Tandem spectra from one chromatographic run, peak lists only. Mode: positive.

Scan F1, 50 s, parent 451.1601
m/e        Abund
=====================
119.086    188
147.018    208
165.030    291
175.017    665
231.078    145
275.067    466
321.030    264
331.131    2318
339.045    259
347.083    160
377.090    872
387.192    1124
391.162    182
395.102    2732
433.155    1108
434.163    333
434.185    547
451.162    10000

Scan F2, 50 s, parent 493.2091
m/e        Abund
=====================
97.079     503
165.033    480
175.016    791
275.065    513
331.130    2411
339.048    587
377.090    2072
387.195    1442
395.099    3716
420.236    627
433.134    490
433.158    1410
451.162    10000
476.297    493
493.209    9429

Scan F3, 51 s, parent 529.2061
m/e        Abund
=====================
409.176    1686
473.145    10000
529.207    5630

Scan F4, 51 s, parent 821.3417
m/e        Abund
=====================
407.183    7393
437.194    10000
453.167    2710

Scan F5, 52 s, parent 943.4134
m/e        Abund
=====================
437.194    2678
438.194    407
473.146    6147
529.208    10000
943.407    8315

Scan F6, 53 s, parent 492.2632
m/e        Abund
=====================
88.114     2820
102.130    346
104.109    529
184.075    878
251.046    645
307.103    629
363.177    2028
419.235    2163
433.155    175
447.206    178
457.321    180
474.295    764
475.194    306
475.224    245
475.241    446
475.267    184
475.297    2150
492.263    10000

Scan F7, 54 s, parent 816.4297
m/e        Abund
=====================
119.087    1010
133.065    1040
251.127    5552
261.110    485
263.128    597
281.134    652
385.196    4387
402.226    3022
415.209    10000
416.215    459
419.180    1060
432.241    4414
439.248    1127
474.284    774
816.435    4114

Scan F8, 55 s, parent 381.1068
m/e        Abund
=====================
88.115     333
133.085    142
172.946    284
185.095    336
195.121    129
213.022    135
231.121    141
239.134    430
257.152    149
260.957    349
268.198    152
280.098    207
280.152    207
321.137    1367
321.198    166
347.002    230
363.302    529
381.111    10000

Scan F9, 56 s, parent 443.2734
m/e        Abund
=====================
59.064     10000
100.114    444
119.086    3080
135.085    804
147.116    1313
263.128    453
264.130    1305
371.330    790
383.214    437
389.340    3334
398.208    3206
407.346    1740
425.359    867

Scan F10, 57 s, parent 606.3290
m/e        Abund
=====================
88.115     239
100.113    194
102.130    858
192.137    879
207.105    223
208.099    179
265.175    135
387.196    387
395.116    206
419.183    127
433.145    194
451.162    1991
490.126    367
526.407    142
550.263    818
553.436    341
574.357    397
606.329    10000

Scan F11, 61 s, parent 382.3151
m/e        Abund
=====================
88.110     1930
89.062     970
102.130    1023
119.083    696
133.065    773
133.086    1042
171.104    570
186.127    1083
215.197    548
221.149    579
232.134    1293
239.148    674
295.214    696
298.170    645
346.019    1043
364.321    624
365.287    10000
382.312    9287

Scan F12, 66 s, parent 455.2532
m/e        Abund
=====================
59.063     5142
401.344    348
414.278    245
455.253    10000

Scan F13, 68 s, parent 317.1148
m/e        Abund
=====================
57.075     207
81.071     274
95.089     222
98.980     204
164.151    204
196.921    192
214.950    201
246.225    500
248.966    144
256.962    892
257.009    164
264.243    778
282.252    3555
300.262    1517
317.116    10000

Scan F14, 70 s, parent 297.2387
m/e        Abund
=====================
57.072     518
121.032    1022
122.033    478
127.090    573
149.023    9390
150.026    10000
154.102    605
205.086    778
206.089    1647
210.163    795
213.105    534
224.101    787
255.129    714
255.186    519
261.224    502
279.229    1261
280.163    5244
281.045    511

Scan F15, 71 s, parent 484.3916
m/e        Abund
=====================
88.079     569
88.113     7036
119.084    537
133.086    532
184.074    687
277.214    669
291.226    588
327.193    805
389.343    1174
403.358    3473
413.339    2493
421.357    585
421.370    1220
431.352    5792
449.365    6572
466.321    899
467.369    10000
484.387    8643

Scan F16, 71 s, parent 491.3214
m/e        Abund
=====================
104.107    220
166.066    189
184.074    1237
323.235    59
343.261    143
375.322    85
377.261    64
379.263    64
387.281    65
391.275    65
433.131    114
437.341    115
437.356    115
473.344    72
473.369    475
474.272    72
491.324    10000

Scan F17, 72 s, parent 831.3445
m/e        Abund
=====================
415.213    713
435.158    10000
542.324    1822
543.332    428
567.319    500
831.343    1437

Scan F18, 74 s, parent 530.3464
m/e        Abund
=====================
88.113     3552
161.132    320
245.228    313
263.233    185
281.245    1816
297.247    188
299.258    535
317.269    698
389.269    939
415.212    243
477.385    358
479.170    152
495.401    592
513.261    157
513.414    540
530.343    10000

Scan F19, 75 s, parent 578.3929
m/e        Abund
=====================
184.072    1371
502.325    522
520.338    10000
578.391    1803

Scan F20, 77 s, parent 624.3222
m/e        Abund
=====================
104.107    396
461.204    2101
483.249    3035
503.186    2262
521.201    307
542.319    6680
562.290    364
564.240    557
564.287    1796
566.331    646
571.440    321
589.442    490
607.456    423
624.318    10000

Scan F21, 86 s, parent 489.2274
m/e        Abund
=====================
59.063     2515
105.071    459
119.049    139
119.085    219
209.118    216
303.235    237
347.239    127
369.178    376
389.274    146
392.332    168
392.356    202
415.219    225
416.203    139
416.226    555
431.189    141
436.381    284
472.280    443
489.227    10000

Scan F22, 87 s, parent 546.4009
m/e        Abund
=====================
104.107    1376
124.999    428
184.073    10000
528.344    3436
529.372    737

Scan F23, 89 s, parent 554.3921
m/e        Abund
=====================
184.073    1697
478.329    723
496.340    10000
554.393    1471

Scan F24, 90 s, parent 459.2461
m/e        Abund
=====================
121.059    136
146.980    350
209.119    119
282.260    139
313.272    529
315.173    288
316.171    356
316.192    293
377.177    120
378.351    361
399.185    268
406.313    166
406.336    270
415.209    168
441.360    173
442.326    1455
442.354    412
459.248    10000

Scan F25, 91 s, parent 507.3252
m/e        Abund
=====================
104.107    847
184.073    1606
313.276    989
459.246    2313
462.278    397
478.323    1434
490.242    1622
496.338    6611
507.328    10000

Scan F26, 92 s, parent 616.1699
m/e        Abund
=====================
453.178    123
459.252    257
498.148    151
513.179    259
513.202    105
518.324    1090
534.293    429
534.314    123
557.168    1202
557.298    64
614.202    50
614.222    50
616.177    10000

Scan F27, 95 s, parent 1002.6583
m/e        Abund
=====================
459.246    110
496.339    544
518.320    752
534.295    500
754.987    87
991.669    1768
1002.654   10000

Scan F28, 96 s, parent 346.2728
m/e        Abund
=====================
98.986     1387
115.122    393
174.992    878
176.989    414
196.038    412
212.035    203
214.049    611
242.008    177
251.003    412
252.997    1247
284.019    563
286.000    184
302.028    1129
311.211    295
329.005    3474
329.089    396
329.243    534
346.275    10000

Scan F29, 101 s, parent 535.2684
m/e        Abund
=====================
59.063     1016
104.110    93
255.158    184
435.165    61
475.292    87
476.225    403
477.223    91
500.377    63
517.391    138
518.397    94
535.271    10000

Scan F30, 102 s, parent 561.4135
m/e        Abund
=====================
59.063     233
104.108    230
105.110    79
281.178    108
339.249    74
501.236    283
502.239    1591
505.276    99
543.403    147
544.426    73
561.408    10000

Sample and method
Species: Homo sapiens
Study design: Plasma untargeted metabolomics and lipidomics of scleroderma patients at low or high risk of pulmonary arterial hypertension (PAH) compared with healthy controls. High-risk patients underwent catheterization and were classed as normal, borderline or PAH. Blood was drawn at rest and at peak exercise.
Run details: treatment: peak exercise; material: plasma; method: reversed-phase LC-MS, positive mode, QTOF; clinical group: healthy control
Data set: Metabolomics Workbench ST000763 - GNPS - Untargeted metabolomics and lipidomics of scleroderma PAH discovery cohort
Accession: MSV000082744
